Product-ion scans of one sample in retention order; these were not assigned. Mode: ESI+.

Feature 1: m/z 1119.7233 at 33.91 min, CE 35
1087.156,31
1058.258,19
957.385,32
944.633,24
939.611,28
921.249,46
837.352,100
828.591,20
795.458,79
722.688,61

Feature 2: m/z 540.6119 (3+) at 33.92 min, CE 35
826.924,33
746.036,82
736.404,100
522.536,70
483.630,37
446.193,61
391.468,43
385.213,36
327.255,60
284.387,44

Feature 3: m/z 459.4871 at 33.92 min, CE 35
442.351,30
441.160,27
439.081,19
434.918,85
414.803,38
413.163,100
385.394,22
367.362,32
329.293,22
212.993,32

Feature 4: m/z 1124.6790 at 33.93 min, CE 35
1106.649,26
1105.704,18
1066.638,100
1065.641,80
1038.664,4
995.662,7
994.581,6

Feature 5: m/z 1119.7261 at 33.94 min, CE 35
1082.932,35
1033.618,65
957.556,42
956.456,35
946.212,51
876.762,34
810.061,100
794.338,54
777.273,38
725.858,40

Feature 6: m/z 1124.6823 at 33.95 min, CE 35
1106.661,24
1105.658,24
1095.624,4
1066.645,100
1065.671,97
1038.685,5
995.614,7
994.582,8

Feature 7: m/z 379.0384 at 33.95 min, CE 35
310.980,100
309.985,31

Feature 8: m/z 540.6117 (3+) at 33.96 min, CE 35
736.923,25
736.315,100
615.237,13
529.432,29
525.510,18
523.211,23
522.360,25
474.844,13
365.205,17
308.005,19

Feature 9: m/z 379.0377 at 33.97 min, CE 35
310.933,100
309.954,32

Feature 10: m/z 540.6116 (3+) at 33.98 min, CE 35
736.443,100
664.433,11
657.043,10
523.250,29
496.910,9
482.422,12
476.260,11
440.843,35
368.314,13
293.240,10

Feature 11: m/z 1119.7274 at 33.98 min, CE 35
1087.308,100
1075.766,31
1047.950,22
1006.665,13
980.736,31
891.941,14
795.636,13
780.170,9
768.700,24
608.608,19

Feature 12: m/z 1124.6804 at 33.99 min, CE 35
1106.658,27
1105.659,13
1066.604,100
1065.610,65
1038.717,4
995.586,8
994.553,6

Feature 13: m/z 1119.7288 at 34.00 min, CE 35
1088.279,100
1061.722,41
957.728,74
839.187,50
816.555,52
764.668,66
729.266,35
494.259,54
475.813,28
407.401,30

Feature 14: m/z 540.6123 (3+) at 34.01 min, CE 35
736.414,100
555.166,9
523.655,11
522.584,6
512.433,13
496.303,10
401.256,6
396.210,6
368.094,8
327.386,17

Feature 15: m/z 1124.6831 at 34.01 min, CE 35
1106.660,24
1105.612,22
1066.619,88
1065.685,100
995.578,5
994.516,7

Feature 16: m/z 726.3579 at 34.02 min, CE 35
709.158,25
707.459,36
682.292,15
628.045,16
627.143,46
609.265,100
608.338,50
555.216,30
449.295,22
374.252,42

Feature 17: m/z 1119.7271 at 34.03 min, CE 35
1100.542,33
1062.716,23
1032.001,57
1009.203,30
903.431,100
828.563,48
769.010,52
731.585,60
411.330,44
407.084,48

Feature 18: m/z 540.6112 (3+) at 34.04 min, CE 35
525.508,100
523.286,46
491.263,46
467.483,32
427.805,30
425.241,19
327.356,15
285.926,21
260.274,35
244.810,17

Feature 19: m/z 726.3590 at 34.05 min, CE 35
708.464,77
707.283,27
703.316,25
648.163,24
627.443,46
609.241,100
608.259,59
607.065,30
375.340,23
374.262,61

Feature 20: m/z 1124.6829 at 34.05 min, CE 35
1106.635,24
1105.659,15
1066.626,100
1065.635,66
995.615,7
994.533,5

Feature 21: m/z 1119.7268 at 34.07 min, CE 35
1101.847,51
1092.003,89
1060.006,47
1046.630,62
957.348,100
877.137,38
795.560,79
794.841,47
749.177,46
424.288,40

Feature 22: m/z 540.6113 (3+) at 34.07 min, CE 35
524.291,33
522.286,54
514.551,43
512.543,100
484.492,21
433.360,32
412.109,23
396.536,33
352.347,20
327.196,27

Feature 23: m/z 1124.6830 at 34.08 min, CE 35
1106.648,25
1105.688,23
1096.715,4
1066.638,100
1065.651,100
995.647,7
994.633,8

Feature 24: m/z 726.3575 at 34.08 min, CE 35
692.839,20
685.430,31
627.571,40
625.153,17
609.523,100
608.069,36
484.241,16
478.407,14
374.455,64
220.142,22

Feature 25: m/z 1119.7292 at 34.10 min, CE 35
1028.002,51
988.121,34
957.051,100
858.957,80
768.424,51
747.098,25
680.842,77
668.315,44
374.433,19

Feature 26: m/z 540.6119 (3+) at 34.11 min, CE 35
736.398,100
526.139,44
523.443,34
493.465,82
492.449,27
418.916,32
406.876,27
340.626,48
278.776,27
211.383,29

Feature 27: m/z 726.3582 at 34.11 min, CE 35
703.069,79
685.639,40
685.021,41
628.397,36
627.562,60
609.966,42
609.140,100
608.370,47
584.460,33
374.455,43

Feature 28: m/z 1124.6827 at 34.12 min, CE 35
1106.707,23
1105.782,20
1066.611,100
1065.621,69
1038.652,4
995.586,8
994.496,7

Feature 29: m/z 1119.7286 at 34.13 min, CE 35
1101.993,14
1091.782,11
1083.802,100
1065.471,23
1001.414,21
910.784,29
846.342,59
794.392,32
682.179,26
624.006,15

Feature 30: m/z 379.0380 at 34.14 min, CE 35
310.979,100
310.061,40

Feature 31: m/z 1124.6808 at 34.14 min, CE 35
1106.728,22
1105.660,22
1066.628,86
1065.649,100
995.596,6
994.555,8

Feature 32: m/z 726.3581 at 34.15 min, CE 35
711.123,28
708.389,51
707.324,22
690.112,28
685.401,31
627.150,39
609.076,100
564.495,20
525.584,19
374.358,19

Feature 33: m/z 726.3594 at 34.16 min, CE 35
715.085,17
709.401,14
707.651,26
685.677,17
652.016,24
609.334,100
608.309,54
592.477,10
472.321,9
447.901,15

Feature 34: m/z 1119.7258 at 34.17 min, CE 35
1100.663,32
1091.874,33
1006.544,28
972.691,40
893.339,38
785.971,20
780.426,25
754.910,100
743.632,47
569.535,13

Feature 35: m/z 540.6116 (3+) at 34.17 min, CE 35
736.418,63
554.217,47
524.800,91
523.146,68
518.903,95
517.140,82
498.010,65
422.225,85
400.465,100
267.304,40

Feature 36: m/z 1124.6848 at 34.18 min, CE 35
1106.604,28
1105.667,7
1096.654,4
1066.649,100
1065.733,39
1038.704,4
995.650,7

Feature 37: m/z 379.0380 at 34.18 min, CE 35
310.936,100
309.931,32

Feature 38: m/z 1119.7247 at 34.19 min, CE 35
1073.246,16
1067.343,100
1061.076,66
1006.848,35
988.255,24
811.619,42
725.910,40
682.427,19
625.554,34
569.227,20

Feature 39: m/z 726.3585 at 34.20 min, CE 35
707.268,65
685.543,30
668.987,28
652.485,32
628.268,40
609.301,27
608.280,100
536.059,33
524.271,29
504.289,32

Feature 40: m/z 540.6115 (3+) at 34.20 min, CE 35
736.428,100
679.878,52
671.022,67
523.313,25
522.606,25
509.382,80
354.559,34
351.174,29
327.320,46
294.298,43

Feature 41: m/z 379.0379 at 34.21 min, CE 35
310.965,100
310.036,46

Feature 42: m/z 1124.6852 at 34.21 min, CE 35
1106.677,25
1105.678,21
1066.654,97
1065.658,100
1038.666,5
995.592,8
994.525,8

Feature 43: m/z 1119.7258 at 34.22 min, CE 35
1100.211,54
1061.342,31
915.940,34
887.724,55
877.355,31
810.836,64
795.245,100
700.464,43
537.034,66
510.479,33

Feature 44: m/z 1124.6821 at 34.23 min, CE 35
1106.615,26
1105.625,19
1066.643,100
1065.669,89
995.563,7
994.538,6

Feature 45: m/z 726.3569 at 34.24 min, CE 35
708.417,51
707.441,36
685.553,26
627.366,30
609.298,100
608.356,44
584.623,24
580.625,25
534.881,27
445.311,24

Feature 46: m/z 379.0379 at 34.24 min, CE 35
311.028,100
310.111,40

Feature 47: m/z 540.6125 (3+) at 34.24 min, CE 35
736.431,100
537.946,27
523.153,41
513.014,44
505.796,30
496.094,47
490.266,44
396.618,44
326.837,41
285.119,29

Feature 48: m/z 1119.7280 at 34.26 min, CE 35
1101.329,56
1091.691,19
1083.788,25
930.891,52
837.732,100
768.049,32
520.507,46
368.965,23
357.254,40

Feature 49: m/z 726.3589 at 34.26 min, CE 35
707.870,46
702.932,11
679.318,13
657.546,15
609.421,100
594.114,9
585.402,14
580.068,18
382.817,11
362.683,11

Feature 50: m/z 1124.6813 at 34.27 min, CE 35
1106.640,27
1105.646,17
1066.667,100
1065.657,75
1038.609,4
995.640,6
994.615,7

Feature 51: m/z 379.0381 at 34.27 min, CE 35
310.964,100
309.958,33

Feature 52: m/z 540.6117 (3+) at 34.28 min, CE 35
737.141,20
736.474,100
522.348,29
497.877,43
497.243,21
435.785,43
418.184,34
412.765,26
372.555,19
327.318,36

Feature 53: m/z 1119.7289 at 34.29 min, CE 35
1101.447,66
1091.783,23
961.826,11
860.625,11
778.122,26
683.122,100
609.360,9
535.857,48

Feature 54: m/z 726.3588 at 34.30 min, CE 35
709.572,52
707.496,27
613.339,32
609.165,100
608.295,45
595.252,24
517.420,24
500.289,19
431.437,18
428.467,28

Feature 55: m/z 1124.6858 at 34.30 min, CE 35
1106.667,25
1105.685,16
1066.620,100
1065.622,71
995.548,7
994.558,5

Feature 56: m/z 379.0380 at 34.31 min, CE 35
310.979,100
309.965,28

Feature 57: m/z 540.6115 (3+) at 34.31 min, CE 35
1066.613,10
736.801,100
679.957,26
560.250,8
510.021,7
497.623,7
491.433,26
467.571,7
443.326,8
289.146,7

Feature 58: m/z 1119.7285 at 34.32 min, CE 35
1008.995,37
988.079,49
957.324,69
903.266,57
882.117,52
829.042,100
795.515,54
763.432,57
748.025,37
378.284,27

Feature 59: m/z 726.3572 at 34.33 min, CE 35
708.483,28
707.111,16
630.501,11
628.471,23
614.599,12
609.231,100
608.358,16
425.081,11
366.237,23
331.296,11

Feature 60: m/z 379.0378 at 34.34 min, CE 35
310.926,100
309.926,30

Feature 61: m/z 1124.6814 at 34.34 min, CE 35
1106.697,25
1105.673,19
1096.738,4
1066.629,100
1065.627,84
995.577,8
994.571,6

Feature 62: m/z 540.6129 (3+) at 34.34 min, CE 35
1193.552,17
736.229,18
523.467,29
522.338,24
505.063,55
497.521,30
496.504,26
491.610,100
377.329,24
327.266,46

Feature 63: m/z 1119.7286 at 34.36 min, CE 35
1061.749,36
957.353,100
955.925,14
907.622,12
819.221,9
810.465,11
796.448,10
795.349,15
706.409,16
537.117,11

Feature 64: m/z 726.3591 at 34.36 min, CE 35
707.476,44
628.588,22
627.492,94
609.446,100
608.110,21
558.655,34
548.232,56
512.307,20
504.082,20
429.130,18

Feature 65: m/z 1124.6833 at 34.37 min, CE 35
1106.677,27
1105.742,11
1066.633,100
1065.654,48
995.687,7

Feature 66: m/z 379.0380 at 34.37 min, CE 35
310.958,100
310.041,39

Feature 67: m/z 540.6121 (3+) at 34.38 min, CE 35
661.297,53
523.211,32
496.271,43
485.329,16
481.995,51
466.292,43
406.838,52
404.850,100
332.809,25
287.816,17

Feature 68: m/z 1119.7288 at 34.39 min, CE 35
1091.598,12
1047.544,8
957.476,100
939.424,21
860.388,12
795.364,43
794.521,12
776.157,7
674.612,7
486.815,8

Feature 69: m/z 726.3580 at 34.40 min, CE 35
708.609,31
707.300,88
703.497,32
682.556,34
640.550,37
628.522,62
609.077,100
608.222,62
574.683,34
257.070,34

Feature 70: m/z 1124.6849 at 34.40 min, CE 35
1106.650,25
1105.653,20
1066.609,100
1065.610,94
995.682,6
994.680,7

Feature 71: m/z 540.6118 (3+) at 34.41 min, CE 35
977.548,88
523.400,66
522.306,100
497.515,64
469.147,68
393.060,71
368.030,66
275.479,62
259.165,71
184.205,56

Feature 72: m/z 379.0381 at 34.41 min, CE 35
310.956,100
309.981,32

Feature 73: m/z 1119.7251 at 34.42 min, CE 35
1102.302,20
1083.832,6
957.390,77
921.382,12
795.452,100
794.355,22
777.615,7
705.629,7
685.338,4
390.271,8

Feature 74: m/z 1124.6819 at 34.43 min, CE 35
1106.613,24
1105.632,21
1066.618,100
1065.620,95
995.702,7
994.591,8

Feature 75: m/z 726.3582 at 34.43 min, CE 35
710.588,68
708.886,62
707.217,89
679.839,82
663.516,64
627.441,95
613.136,54
610.098,58
609.146,90
608.388,100

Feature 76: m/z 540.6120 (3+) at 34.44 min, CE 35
736.363,100
582.977,60
497.329,87
483.486,45
480.137,50
479.322,42
460.480,38
382.963,38
338.694,61
241.436,38

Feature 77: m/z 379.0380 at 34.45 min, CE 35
310.981,100
309.980,34

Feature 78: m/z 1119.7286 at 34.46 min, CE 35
1047.853,8
957.320,100
956.585,38
921.426,24
879.419,10
837.455,9
795.540,68
794.912,51
706.451,19
422.404,8

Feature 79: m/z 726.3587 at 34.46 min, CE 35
708.625,44
707.051,18
645.110,27
627.494,35
609.267,100
608.355,18
587.933,17
563.552,20
547.285,32
524.487,17

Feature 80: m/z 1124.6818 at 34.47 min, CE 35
1106.635,26
1105.641,20
1066.596,100
1065.639,87
1038.656,5
995.618,7
994.598,7

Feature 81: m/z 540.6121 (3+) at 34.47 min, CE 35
523.329,55
522.350,100
505.362,45
481.425,30
476.908,38
476.305,35
461.209,40
419.473,35
367.507,51
239.065,32

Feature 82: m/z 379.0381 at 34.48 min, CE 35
310.954,100
309.983,32

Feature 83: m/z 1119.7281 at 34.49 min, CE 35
1083.491,19
1065.130,17
985.510,5
957.328,92
956.286,5
939.283,6
795.539,100
794.779,31
706.508,13
674.514,9

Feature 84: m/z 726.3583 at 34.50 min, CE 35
708.277,49
707.396,26
703.285,22
636.103,37
627.554,22
614.439,18
609.278,100
608.375,16
562.976,20
455.050,22

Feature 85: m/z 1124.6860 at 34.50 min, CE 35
1106.636,26
1105.670,16
1096.734,4
1066.638,100
1065.599,66
995.623,7
994.597,6

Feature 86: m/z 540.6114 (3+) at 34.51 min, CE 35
736.538,100
550.023,56
523.266,45
522.265,61
510.175,45
505.921,44
473.758,58
423.366,60
224.582,56
175.360,47

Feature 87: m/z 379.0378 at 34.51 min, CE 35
310.966,100
309.980,34

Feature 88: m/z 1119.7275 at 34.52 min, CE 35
1102.213,9
1083.610,12
957.753,28
957.113,100
903.738,13
810.796,8
795.411,51
794.559,25
706.399,11
649.655,10

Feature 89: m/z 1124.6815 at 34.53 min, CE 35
1106.665,27
1105.717,17
1066.622,100
1065.618,72
1038.625,4
995.567,7
994.556,6

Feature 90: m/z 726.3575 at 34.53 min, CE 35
713.925,40
707.643,100
685.308,55
627.442,50
609.677,30
608.271,56
584.372,39
564.367,33
546.906,38
528.054,36

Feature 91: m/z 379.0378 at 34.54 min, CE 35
310.979,100
310.009,30

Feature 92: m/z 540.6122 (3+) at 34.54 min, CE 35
995.287,5
736.799,100
680.474,5
524.747,5
523.441,4
522.393,9
491.519,13
474.572,9
460.214,4

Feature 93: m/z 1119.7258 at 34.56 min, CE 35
1101.104,21
957.622,26
956.869,100
921.634,52
811.196,29
798.290,24
795.394,91
794.390,41
786.518,24
656.411,25

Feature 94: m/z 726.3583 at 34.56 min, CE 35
707.493,17
698.339,14
685.717,9
628.130,26
613.406,23
612.363,10
609.275,100
608.320,49
584.813,27
433.002,12

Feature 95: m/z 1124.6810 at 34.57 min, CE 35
1106.630,27
1105.623,14
1066.664,100
1065.696,67
1038.675,4
995.593,8
994.668,5

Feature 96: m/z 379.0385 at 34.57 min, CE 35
310.969,100
310.002,30

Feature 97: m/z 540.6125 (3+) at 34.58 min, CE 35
825.144,52
736.388,42
521.966,23
509.676,34
491.355,100
482.123,62
465.302,30
441.761,18
409.348,39
352.393,16

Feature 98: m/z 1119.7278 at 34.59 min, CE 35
1092.619,26
991.604,16
957.388,52
903.184,35
877.817,18
853.336,18
795.344,100
736.417,16
667.787,21
437.319,22

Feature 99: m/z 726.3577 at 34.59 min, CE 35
685.508,81
677.506,38
627.419,41
609.378,100
608.721,54
607.716,38
577.408,36
514.177,44
483.156,42
388.128,36

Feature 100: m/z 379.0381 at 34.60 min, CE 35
310.987,100
310.002,30

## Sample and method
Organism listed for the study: Brassica oleracea var. capitata
Mass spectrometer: LTQ-FT (Thermo Fisher Scientific)
Sample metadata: tissue: leaf; cultivar: T-767; organism: Brassica oleracea var. capitata
Dataset: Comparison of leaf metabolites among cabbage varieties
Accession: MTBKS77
